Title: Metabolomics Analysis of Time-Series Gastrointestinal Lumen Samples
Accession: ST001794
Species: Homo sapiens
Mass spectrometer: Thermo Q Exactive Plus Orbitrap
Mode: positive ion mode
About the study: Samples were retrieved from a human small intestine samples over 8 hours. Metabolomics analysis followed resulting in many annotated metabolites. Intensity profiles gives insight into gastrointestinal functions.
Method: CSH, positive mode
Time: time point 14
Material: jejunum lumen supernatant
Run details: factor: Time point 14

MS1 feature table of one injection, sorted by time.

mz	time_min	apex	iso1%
160.3796	6.54	3.7e5	-
777.4892	6.54	3.3e5	29
225.1969	6.54	2.5e5	-
160.6265	6.54	2.2e5	-
166.3955	6.54	2.1e5	-
180.1601	6.54	1.9e5	-
281.2681	6.54	1.9e5	-
159.3917	6.55	7.2e5	-
160.3754	6.55	5.4e5	-
637.6111	6.55	5.3e5	-
166.1444	6.55	5.3e5	-
677.5859	6.55	5.3e5	-
699.4729	6.55	5.1e5	51
637.5121	6.55	4.8e5	-
166.1488	6.55	3.2e5	-
159.6421	6.55	1.5e5	-
160.6302	6.55	1.4e5	-
166.3992	6.55	1.4e5	-
150.3779	6.55	1.3e5	-
131.1629	6.55	8.3e5	-
236.1686	6.55	5.6e5	-
263.2381	6.55	3.0e5	-
140.9978	6.55	1.7e5	-
232.1149	6.56	1.3e5	-
703.4842	6.57	2.6e5	-
636.2472	6.57	1.9e5	-
304.1814	6.58	2.7e5	-
341.3177	6.58	2.4e5	-
350.2556	6.58	2.5e5	-
213.2281	6.59	1.2e5	-
214.1499	6.61	6.6e5	-
172.2066	6.61	2.6e5	-
214.0677	6.62	2.2e5	-
196.1804	6.62	1.8e5	-
304.1779	6.62	1.7e5	-
158.0352	6.62	1.4e5	-
139.1235	6.62	6.8e5	-
1031.7932	6.62	2.2e5	76
840.6569	6.62	1.4e5	-
422.3282	6.62	1.3e5	-
449.3392	6.63	2.0e5	-
398.8992	6.63	1.4e5	-
214.0318	6.64	7.1e5	-
135.1021	6.65	7.2e5	6
530.8627	6.65	1.7e5	-
131.1629	6.65	8.6e5	-
466.8870	6.65	1.7e5	-
252.0467	6.65	1.2e5	-
565.5691	6.66	8.1e5	43
610.6273	6.66	3.0e5	54
666.6899	6.66	3.0e5	46
587.5513	6.66	2.9e5	49
652.6746	6.66	2.8e5	-
366.3746	6.66	1.3e5	-
196.1621	6.67	1.5e5	-
414.8702	6.67	1.4e5	-
187.0624	6.68	3.9e5	-
217.1056	6.68	1.8e5	-
211.1945	6.68	1.6e5	-
214.0679	6.68	1.6e5	-
210.0592	6.68	1.4e5	-
214.0356	6.69	5.4e5	-
603.4988	6.69	4.9e5	40
239.2257	6.69	2.1e5	-
598.5432	6.69	1.8e5	-
237.0774	6.69	1.4e5	-
200.1928	6.70	1.9e5	-
804.5502	6.70	1.7e5	-
662.5753	6.71	2.6e5	-
214.1165	6.71	1.5e5	-
667.5302	6.72	4.2e5	52
410.8578	6.72	1.2e5	-
822.6456	6.72	1.8e5	57
615.4981	6.72	1.6e5	-
151.0971	6.74	2.0e5	-
142.0043	6.75	4.0e5	-
220.9352	6.75	2.2e5	-
653.5935	6.75	2.0e5	-
589.5212	6.75	1.5e5	-
679.4337	6.75	1.6e5	-
694.6369	6.75	1.2e5	-
724.4911	6.76	1.8e5	58
198.1967	6.76	1.6e5	-
645.4883	6.77	6.6e5	51
652.5909	6.77	4.1e5	-
196.1810	6.77	1.9e5	-
1019.7928	6.77	1.5e5	84
180.1027	6.77	1.5e5	-
158.0352	6.77	1.4e5	-
188.0548	6.78	3.2e5	-
356.9108	6.78	2.8e5	-
214.1204	6.78	1.3e5	-
209.2021	6.78	1.2e5	-
196.1599	6.79	1.6e5	-
139.1235	6.80	7.6e5	-
225.2101	6.80	2.7e5	-
336.2522	6.81	1.7e5	-
803.5466	6.82	2.7e5	-
318.2418	6.82	2.4e5	-
138.0919	6.82	1.3e5	-
